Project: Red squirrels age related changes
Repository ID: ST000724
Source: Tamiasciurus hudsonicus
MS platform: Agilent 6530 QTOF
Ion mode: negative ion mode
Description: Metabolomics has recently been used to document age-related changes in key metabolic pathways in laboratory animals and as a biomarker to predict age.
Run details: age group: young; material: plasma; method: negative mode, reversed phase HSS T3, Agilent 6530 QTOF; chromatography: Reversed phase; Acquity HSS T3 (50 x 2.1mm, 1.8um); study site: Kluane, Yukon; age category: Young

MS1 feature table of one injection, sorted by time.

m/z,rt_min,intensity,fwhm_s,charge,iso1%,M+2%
393.102,1.44,7.1e3,12,1,20,-
222.988,1.44,3.2e3,11,-,-,-
201.042,1.44,1.4e3,7,-,-,-
283.102,1.44,4.2e3,11,1,15,-
297.056,1.44,1.7e3,9,-,-,-
382.991,1.44,1.2e3,29,-,-,-
191.052,1.45,1.5e3,7,-,-,-
227.074,1.45,1.2e3,3,-,-,-
197.025,1.45,1.2e3,5,-,-,-
461.091,1.47,1.2e3,11,-,-,-
257.819,1.47,1.2e3,9,-,-,-
255.821,1.48,1.2e3,7,-,-,-
312.109,1.49,3.3e3,6,1,19,-
177.075,1.49,2.6e3,14,-,-,-
145.057,1.50,3.4e3,10,-,-,-
167.034,1.50,1.1e3,3,-,-,-
306.052,1.51,1.8e3,7,-,-,-
230.072,1.52,2.3e3,9,-,-,-
256.115,1.53,5.6e3,11,1,16,-
217.031,1.53,5.5e3,13,-,-,-
389.186,1.53,4.0e3,5,1,20,-
162.996,1.53,3.0e3,11,-,-,-
204.087,1.53,2.7e3,13,-,-,-
292.927,1.53,1.5e3,14,-,-,-
219.008,1.53,1.4e3,9,-,-,-
129.019,1.53,1.2e3,10,-,-,-
231.048,1.54,2.9e3,9,-,-,-
266.065,1.54,2.5e3,4,-,-,-
385.100,1.54,2.0e3,5,-,-,-
139.015,1.54,2.0e3,11,-,-,-
265.041,1.54,1.7e3,5,-,-,-
318.079,1.54,1.6e3,6,-,-,-
197.807,1.54,1.5e3,27,-,-,-
418.139,1.54,1.2e3,6,-,-,-
273.071,1.54,1.2e3,6,-,-,-
195.810,1.54,1.2e3,25,-,-,-
253.092,1.54,6.8e3,8,1,11,-
311.135,1.54,3.0e3,6,-,-,-
163.057,1.54,2.1e3,10,-,-,-
338.181,1.54,2.0e3,6,-,-,-
